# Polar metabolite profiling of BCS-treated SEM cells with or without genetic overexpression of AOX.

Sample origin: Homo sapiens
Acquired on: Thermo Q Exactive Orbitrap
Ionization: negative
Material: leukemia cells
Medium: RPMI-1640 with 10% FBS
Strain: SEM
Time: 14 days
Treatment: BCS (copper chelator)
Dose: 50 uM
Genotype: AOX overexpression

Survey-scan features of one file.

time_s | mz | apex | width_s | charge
649 | 197.995 | 2.2e5 | 9 | -
649 | 197.977 | 2.1e5 | 8 | -
649 | 176.936 | 1.0e5 | 14 | -
649 | 133.054 | 6.4e4 | 11 | -
650 | 257.981 | 4.6e5 | 3 | -
650 | 163.061 | 9.8e4 | 125 | -
652 | 168.991 | 9.5e5 | 9 | -
652 | 380.064 | 4.5e5 | 20 | 1
652 | 321.046 | 8.8e4 | 14 | -
652 | 135.971 | 7.8e4 | 15 | -
653 | 389.017 | 1.3e5 | 8 | -
653 | 348.956 | 6.5e4 | 8 | -
653 | 407.027 | 5.1e5 | 13 | 1
653 | 424.041 | 1.1e5 | 5 | -
653 | 135.945 | 7.8e4 | 44 | -
653 | 100.985 | 6.7e4 | 23 | -
653 | 200.174 | 6.2e4 | 41 | -
655 | 425.037 | 4.8e5 | 6 | 1
655 | 445.053 | 4.2e5 | 9 | 1
655 | 393.012 | 1.8e5 | 6 | -
655 | 357.970 | 9.8e4 | 19 | -
655 | 564.963 | 9.4e4 | 7 | 1
655 | 391.032 | 1.5e6 | 3 | 1
655 | 306.985 | 6.5e5 | 5 | 1
655 | 364.991 | 5.3e5 | 3 | 1
655 | 257.981 | 5.2e5 | 3 | 1
655 | 390.036 | 3.9e5 | 3 | -
655 | 377.013 | 3.4e5 | 9 | 1
655 | 197.996 | 2.3e5 | 9 | -
655 | 480.982 | 1.3e5 | 16 | -
655 | 602.987 | 1.1e5 | 3 | -
655 | 241.217 | 9.7e4 | 77 | -
655 | 249.061 | 8.4e4 | 6 | -
655 | 136.994 | 7.6e4 | 44 | -
655 | 141.092 | 7.6e4 | 50 | -
655 | 229.986 | 7.2e4 | 5 | -
655 | 183.103 | 6.8e4 | 23 | -
655 | 260.992 | 6.4e4 | 3 | -
656 | 157.011 | 2.5e5 | 18 | -
656 | 326.974 | 1.7e5 | 12 | -
656 | 263.944 | 8.7e4 | 11 | -
656 | 131.071 | 6.3e4 | 44 | -
656 | 445.005 | 6.3e4 | 9 | -
658 | 390.955 | 6.9e4 | 12 | -
658 | 261.948 | 7.4e5 | 13 | -
658 | 228.996 | 4.9e5 | 15 | 1
658 | 365.084 | 4.7e5 | 15 | -
658 | 497.054 | 1.3e5 | 9 | -
658 | 185.155 | 1.3e5 | 169 | -
658 | 328.937 | 1.1e5 | 9 | -
658 | 474.973 | 9.4e4 | 9 | -
658 | 166.014 | 9.0e4 | 122 | -
659 | 437.018 | 1.5e6 | 10 | 1
659 | 459.000 | 3.6e5 | 9 | 1
660 | 89.024 | 1.0e6 | 52 | -
660 | 135.035 | 4.8e5 | 14 | -
660 | 289.033 | 3.2e5 | 16 | -
660 | 134.988 | 2.5e5 | 9 | -
660 | 157.087 | 1.9e5 | 170 | -
660 | 217.035 | 1.3e5 | 14 | -
660 | 116.035 | 1.1e5 | 98 | -
660 | 207.025 | 1.1e5 | 8 | -
660 | 111.020 | 9.3e4 | 15 | -
660 | 333.065 | 8.9e4 | 15 | -
660 | 93.019 | 8.7e4 | 9 | -
660 | 155.108 | 7.0e4 | 14 | -
660 | 112.999 | 6.8e4 | 37 | -
661 | 452.991 | 1.6e5 | 8 | 1
661 | 75.009 | 1.3e6 | 14 | -
661 | 415.037 | 5.0e5 | 14 | 1
661 | 135.025 | 3.9e5 | 14 | -
661 | 423.052 | 3.2e5 | 14 | 1
661 | 310.988 | 1.6e5 | 32 | -
661 | 72.993 | 9.1e4 | 43 | -
661 | 366.087 | 7.2e4 | 13 | -
662 | 332.062 | 6.1e5 | 15 | -
662 | 423.082 | 2.5e5 | 15 | -
662 | 422.963 | 2.3e5 | 18 | -
662 | 423.070 | 1.9e5 | 12 | -
662 | 307.047 | 1.5e5 | 14 | 1
662 | 457.995 | 1.3e5 | 11 | -
662 | 534.968 | 1.2e5 | 9 | 1
662 | 350.041 | 8.4e4 | 26 | -
662 | 423.099 | 7.9e4 | 15 | -
662 | 422.791 | 7.5e4 | 10 | -
662 | 422.946 | 7.2e4 | 17 | -
663 | 279.051 | 2.0e5 | 12 | 1
663 | 182.997 | 1.7e5 | 11 | -
663 | 795.054 | 1.1e5 | 11 | -
663 | 535.035 | 7.1e4 | 11 | -
663 | 159.103 | 6.4e4 | 12 | -
664 | 422.975 | 1.6e5 | 15 | -
664 | 456.992 | 6.3e5 | 15 | -
664 | 135.035 | 4.9e5 | 14 | -
664 | 88.988 | 4.1e5 | 18 | -
664 | 209.018 | 2.6e5 | 18 | -
664 | 135.037 | 1.9e5 | 11 | -
664 | 438.982 | 1.8e5 | 8 | -
664 | 249.149 | 1.4e5 | 27 | -
664 | 198.060 | 1.0e5 | 21 | -
664 | 105.757 | 9.3e4 | 14 | -
664 | 423.254 | 9.0e4 | 14 | -
664 | 134.986 | 8.2e4 | 17 | -
664 | 833.960 | 7.5e4 | 6 | -
665 | 395.968 | 1.1e6 | 3 | -
665 | 257.981 | 4.2e5 | 3 | -
665 | 602.988 | 1.3e5 | 5 | -
665 | 397.964 | 1.0e5 | 4 | -
665 | 259.985 | 7.4e4 | 6 | -
666 | 735.981 | 6.3e5 | 15 | 1
666 | 566.051 | 5.4e5 | 11 | -
666 | 134.989 | 1.7e5 | 11 | -
666 | 197.914 | 9.3e4 | 17 | -
666 | 367.988 | 8.5e4 | 5 | -
666 | 168.984 | 6.7e4 | 18 | -
666 | 142.051 | 6.6e4 | 21 | -
666 | 269.248 | 6.4e4 | 7 | -
667 | 378.036 | 1.2e5 | 24 | -
667 | 426.021 | 1.0e6 | 12 | -
667 | 264.473 | 2.7e5 | 11 | 2
667 | 587.978 | 2.4e5 | 12 | -
667 | 282.020 | 2.4e5 | 8 | -
667 | 744.086 | 9.8e4 | 11 | -
667 | 100.040 | 8.0e4 | 69 | -
667 | 573.965 | 6.7e4 | 14 | -
667 | 517.972 | 6.6e4 | 6 | -
669 | 379.032 | 5.2e5 | 23 | 1
669 | 368.008 | 3.8e5 | 11 | 1
669 | 545.967 | 2.7e5 | 12 | 1
669 | 362.041 | 2.0e5 | 19 | -
669 | 392.903 | 1.8e5 | 12 | -
669 | 567.053 | 1.3e5 | 11 | -
669 | 173.082 | 1.0e5 | 76 | -
669 | 367.486 | 1.0e5 | 11 | -
669 | 757.968 | 9.3e4 | 20 | -
669 | 563.935 | 9.0e4 | 11 | 1
669 | 158.925 | 8.3e4 | 14 | -
669 | 177.092 | 7.0e4 | 46 | -
669 | 281.464 | 6.4e4 | 12 | -
670 | 516.973 | 2.0e5 | 8 | -
670 | 363.068 | 7.6e4 | 17 | -
670 | 134.047 | 2.5e5 | 14 | -
670 | 78.959 | 2.4e5 | 17 | -
670 | 427.025 | 1.2e5 | 14 | -
670 | 549.938 | 1.0e5 | 14 | 1
670 | 161.045 | 9.6e4 | 69 | -
670 | 588.980 | 7.9e4 | 8 | -
670 | 576.031 | 7.0e4 | 11 | -
670 | 155.071 | 6.6e4 | 66 | -
670 | 543.936 | 6.5e4 | 12 | -
671 | 396.960 | 5.7e5 | 3 | 1
671 | 390.036 | 4.2e5 | 3 | -
671 | 364.991 | 3.8e5 | 3 | 1
671 | 257.981 | 2.8e5 | 3 | -
671 | 307.988 | 6.9e4 | 5 | -
672 | 363.038 | 8.2e5 | 18 | 1
672 | 351.038 | 3.3e5 | 28 | 1
672 | 197.996 | 2.4e5 | 17 | -
672 | 288.917 | 1.1e5 | 93 | -
672 | 261.966 | 1.0e5 | 11 | -
672 | 625.939 | 1.0e5 | 11 | -
672 | 197.911 | 7.7e4 | 6 | -
672 | 146.046 | 7.5e4 | 17 | -
672 | 308.979 | 6.8e4 | 10 | -
672 | 154.002 | 6.3e4 | 11 | -
673 | 402.995 | 3.9e5 | 11 | 1
673 | 289.115 | 1.2e5 | 8 | -
673 | 213.007 | 1.6e5 | 12 | -
673 | 175.035 | 1.4e5 | 8 | -
673 | 135.045 | 6.1e4 | 74 | -
674 | 580.025 | 8.1e4 | 9 | -
675 | 241.012 | 3.5e5 | 9 | -
675 | 372.003 | 3.1e5 | 12 | 1
675 | 406.031 | 1.6e5 | 21 | -
675 | 353.009 | 1.5e5 | 11 | 1
675 | 90.971 | 1.1e5 | 26 | -
675 | 254.991 | 1.0e5 | 11 | -
676 | 425.038 | 4.2e5 | 24 | -
676 | 197.976 | 2.4e5 | 8 | -
676 | 163.113 | 8.7e4 | 64 | -
676 | 141.092 | 7.1e4 | 38 | -
678 | 132.030 | 4.5e5 | 9 | -
678 | 175.035 | 4.0e5 | 8 | -
678 | 319.044 | 2.5e5 | 18 | -
678 | 134.988 | 9.7e4 | 9 | -
678 | 199.097 | 6.8e4 | 67 | -
678 | 536.068 | 6.7e4 | 10 | -
678 | 362.051 | 6.2e4 | 8 | -
678 | 527.065 | 6.1e4 | 10 | -
679 | 129.092 | 3.3e5 | 331 | -
679 | 108.004 | 2.3e5 | 44 | -
679 | 197.912 | 1.1e5 | 11 | -
679 | 129.030 | 1.0e5 | 131 | -
679 | 388.966 | 9.6e4 | 26 | -
679 | 154.003 | 7.4e4 | 18 | -
681 | 112.988 | 2.8e5 | 8 | -
681 | 424.041 | 1.0e5 | 18 | -
681 | 153.990 | 8.1e4 | 12 | -
681 | 426.041 | 6.5e4 | 17 | -
682 | 404.028 | 6.9e4 | 31 | -
682 | 175.017 | 7.9e4 | 17 | -
684 | 422.038 | 1.4e5 | 14 | -
684 | 146.046 | 7.5e4 | 26 | -
685 | 118.998 | 8.9e5 | 6 | -
685 | 108.003 | 2.1e5 | 6 | -
685 | 468.066 | 1.2e5 | 11 | -
685 | 78.959 | 9.9e4 | 6 | -
687 | 154.975 | 4.2e5 | 11 | -
687 | 335.006 | 1.7e5 | 10 | -
687 | 362.997 | 1.4e5 | 9 | 1
687 | 134.046 | 1.2e5 | 15 | -
687 | 341.073 | 1.0e5 | 11 | -
688 | 303.083 | 1.2e6 | 10 | 1
688 | 306.985 | 7.3e5 | 3 | 1
688 | 257.981 | 4.1e5 | 3 | -
688 | 259.985 | 9.5e4 | 4 | -
688 | 570.998 | 8.5e4 | 5 | -
688 | 260.992 | 7.1e4 | 3 | -
688 | 550.944 | 6.5e4 | 6 | -
689 | 285.073 | 4.5e5 | 10 | -
689 | 184.986 | 3.2e5 | 12 | -
689 | 149.009 | 2.9e5 | 12 | -
689 | 578.960 | 2.7e5 | 20 | 1
689 | 206.030 | 1.3e5 | 14 | -
689 | 245.030 | 9.7e4 | 10 | -
689 | 239.003 | 9.2e4 | 35 | -
689 | 533.087 | 8.4e4 | 6 | 1
689 | 325.065 | 7.7e4 | 5 | -
689 | 295.030 | 7.0e4 | 10 | -
690 | 151.994 | 2.4e5 | 79 | -
690 | 408.059 | 1.3e5 | 35 | -
690 | 78.959 | 1.1e5 | 15 | -
690 | 201.113 | 6.9e4 | 64 | -
692 | 111.009 | 7.2e5 | 5 | -
692 | 117.019 | 6.1e5 | 21 | -
692 | 99.009 | 5.2e5 | 210 | -
692 | 73.029 | 1.4e5 | 70 | -
692 | 546.987 | 8.8e4 | 15 | -
692 | 154.003 | 8.5e4 | 25 | -
692 | 257.030 | 7.6e4 | 12 | -
692 | 235.046 | 7.3e4 | 13 | -
692 | 102.020 | 7.1e4 | 21 | -
692 | 427.073 | 6.8e4 | 18 | -
692 | 166.040 | 6.5e4 | 77 | -
693 | 402.011 | 9.7e4 | 11 | -
693 | 197.971 | 7.1e4 | 8 | -
695 | 426.069 | 3.9e5 | 18 | -
695 | 197.977 | 2.7e5 | 25 | -
695 | 335.043 | 1.8e5 | 13 | -
695 | 197.912 | 1.1e5 | 12 | -
695 | 425.073 | 9.4e4 | 20 | -
695 | 103.004 | 8.2e4 | 47 | -
695 | 153.990 | 8.2e4 | 17 | -
695 | 113.061 | 7.0e4 | 28 | -
696 | 88.988 | 4.3e5 | 21 | -
696 | 197.995 | 2.8e5 | 32 | -
696 | 381.981 | 8.7e4 | 5 | -
696 | 175.031 | 8.5e4 | 26 | -
696 | 517.996 | 6.3e4 | 19 | -
698 | 108.004 | 2.9e5 | 12 | -
698 | 168.981 | 1.5e5 | 11 | -
698 | 219.968 | 1.1e5 | 21 | -
698 | 175.017 | 9.4e4 | 12 | -
698 | 143.035 | 6.9e4 | 60 | -
699 | 359.043 | 1.1e5 | 3 | -
699 | 570.998 | 7.2e4 | 9 | -
699 | 365.036 | 6.6e4 | 26 | -
699 | 259.022 | 6.3e4 | 6 | -
699 | 367.052 | 4.1e5 | 22 | 1
699 | 197.978 | 3.0e5 | 15 | -
699 | 112.988 | 2.9e5 | 8 | -
699 | 172.958 | 1.4e5 | 41 | -
699 | 284.041 | 1.2e5 | 13 | -
699 | 385.062 | 1.1e5 | 21 | -
699 | 127.076 | 8.4e4 | 84 | -
699 | 426.937 | 7.1e4 | 20 | -
699 | 279.036 | 6.8e4 | 13 | -
701 | 106.996 | 7.5e5 | 102 | -
701 | 197.996 | 2.9e5 | 28 | -
701 | 643.119 | 1.5e5 | 10 | -
701 | 185.986 | 1.3e5 | 14 | -
701 | 126.020 | 7.8e4 | 23 | -
701 | 744.086 | 6.9e4 | 9 | -
702 | 364.991 | 3.2e5 | 6 | 1
702 | 257.981 | 2.6e5 | 3 | -
702 | 267.035 | 3.7e5 | 12 | 1
702 | 108.004 | 2.4e5 | 6 | -
702 | 229.976 | 1.6e5 | 19 | -
702 | 468.958 | 1.2e5 | 11 | 1
702 | 100.985 | 6.9e4 | 41 | -
702 | 198.064 | 6.9e4 | 12 | -
702 | 277.056 | 6.8e4 | 24 | -
704 | 390.981 | 7.8e5 | 11 | 1
704 | 87.009 | 4.4e5 | 14 | -
704 | 197.912 | 1.2e5 | 11 | -
704 | 175.017 | 1.1e5 | 12 | -
704 | 153.990 | 8.7e4 | 11 | -
705 | 313.004 | 1.2e6 | 14 | 1
705 | 265.020 | 5.9e5 | 20 | 1
705 | 393.048 | 4.4e5 | 6 | 1
705 | 312.008 | 3.5e5 | 15 | -
705 | 427.053 | 2.9e5 | 8 | 1
705 | 409.099 | 1.4e5 | 11 | 1
705 | 392.052 | 9.6e4 | 12 | -
705 | 426.056 | 7.2e4 | 9 | -
707 | 441.050 | 1.4e5 | 9 | 1
707 | 389.985 | 2.1e5 | 12 | -
707 | 100.988 | 1.6e5 | 14 | -
707 | 381.048 | 1.2e5 | 11 | 1
707 | 122.033 | 6.2e4 | 58 | -
708 | 307.011 | 5.1e5 | 8 | 1
708 | 321.008 | 2.6e5 | 11 | 1
708 | 306.015 | 1.3e5 | 8 | -
708 | 277.018 | 1.1e5 | 11 | -
710 | 617.956 | 6.1e4 | 14 | 1
710 | 220.939 | 1.2e6 | 8 | -
710 | 210.972 | 8.3e5 | 12 | -
710 | 298.917 | 3.3e5 | 7 | 1
710 | 89.991 | 3.1e5 | 12 | -
710 | 270.939 | 2.6e5 | 14 | -
710 | 148.955 | 2.6e5 | 11 | -
710 | 290.947 | 2.4e5 | 9 | 1
710 | 209.976 | 2.3e5 | 12 | -
710 | 128.968 | 1.2e5 | 9 | -
710 | 312.943 | 1.2e5 | 10 | -
710 | 89.010 | 6.4e4 | 9 | -
710 | 402.926 | 6.2e4 | 8 | -
711 | 273.006 | 3.1e5 | 9 | -
711 | 289.949 | 1.4e5 | 12 | -
712 | 288.949 | 1.2e6 | 13 | -
712 | 200.965 | 3.9e5 | 12 | -
712 | 287.953 | 3.5e5 | 11 | -
712 | 257.981 | 2.8e5 | 3 | 1
712 | 281.015 | 1.5e5 | 20 | -
712 | 166.975 | 1.5e5 | 11 | -
712 | 116.983 | 1.4e5 | 26 | -
712 | 90.992 | 1.3e5 | 11 | -
712 | 88.991 | 1.1e5 | 6 | -
712 | 132.995 | 9.3e4 | 11 | -
712 | 272.009 | 9.0e4 | 8 | -
712 | 432.985 | 7.7e4 | 11 | 1
712 | 306.926 | 7.7e4 | 6 | -
712 | 186.965 | 7.0e4 | 11 | -
712 | 612.150 | 6.9e4 | 14 | -
713 | 365.931 | 6.8e4 | 11 | -
713 | 117.019 | 5.6e5 | 20 | -
713 | 110.970 | 2.3e5 | 14 | -
713 | 348.917 | 9.4e4 | 11 | -
713 | 614.151 | 8.6e4 | 12 | -
713 | 202.941 | 8.2e4 | 12 | -
713 | 198.954 | 7.5e4 | 25 | -
714 | 366.927 | 2.3e5 | 13 | 1
714 | 611.147 | 2.2e5 | 14 | -
715 | 197.995 | 2.7e5 | 11 | -
715 | 588.076 | 2.4e5 | 10 | 1
715 | 116.080 | 7.0e4 | 12 | -
716 | 175.033 | 1.1e5 | 12 | -
716 | 617.155 | 9.8e4 | 9 | -
716 | 278.998 | 8.0e4 | 17 | -
716 | 269.942 | 6.7e4 | 16 | -
716 | 246.062 | 6.1e4 | 8 | -
718 | 197.996 | 3.5e5 | 8 | -
718 | 452.082 | 1.6e5 | 9 | 1
718 | 208.937 | 7.3e4 | 8 | -
718 | 309.964 | 6.9e4 | 6 | -
719 | 108.003 | 3.0e5 | 15 | -
719 | 204.999 | 2.8e5 | 15 | -
719 | 410.046 | 1.2e5 | 14 | 1
721 | 91.022 | 1.5e6 | 17 | -
721 | 87.009 | 3.6e5 | 11 | -
721 | 197.977 | 3.5e5 | 9 | -
721 | 138.971 | 2.7e5 | 9 | -
721 | 112.988 | 2.5e5 | 15 | -
721 | 408.046 | 2.0e5 | 14 | -
721 | 198.060 | 1.3e5 | 12 | -
721 | 261.073 | 1.1e5 | 10 | -
721 | 118.041 | 8.8e4 | 130 | -
721 | 247.057 | 8.1e4 | 12 | -
722 | 409.043 | 8.0e5 | 14 | -
722 | 216.909 | 2.7e5 | 9 | -
722 | 142.014 | 2.1e5 | 15 | -
722 | 272.041 | 1.7e5 | 10 | -
722 | 118.942 | 1.3e5 | 14 | -
722 | 98.956 | 9.8e4 | 9 | -
722 | 185.118 | 9.2e4 | 34 | -
722 | 252.915 | 7.6e4 | 6 | -
723 | 391.032 | 5.7e5 | 11 | 1
723 | 492.932 | 3.1e5 | 3 | -
723 | 257.981 | 2.4e5 | 3 | -
723 | 272.992 | 2.0e5 | 7 | -
723 | 390.036 | 1.3e5 | 8 | -
723 | 359.043 | 7.6e4 | 5 | -
723 | 398.967 | 6.7e4 | 14 | 1
723 | 425.038 | 6.5e4 | 5 | -
724 | 186.004 | 4.5e5 | 14 | -
724 | 194.928 | 4.1e5 | 9 | -
724 | 174.937 | 9.1e4 | 9 | -
725 | 463.003 | 1.7e5 | 9 | 1
725 | 293.051 | 8.2e4 | 14 | -
725 | 397.965 | 1.1e5 | 13 | -
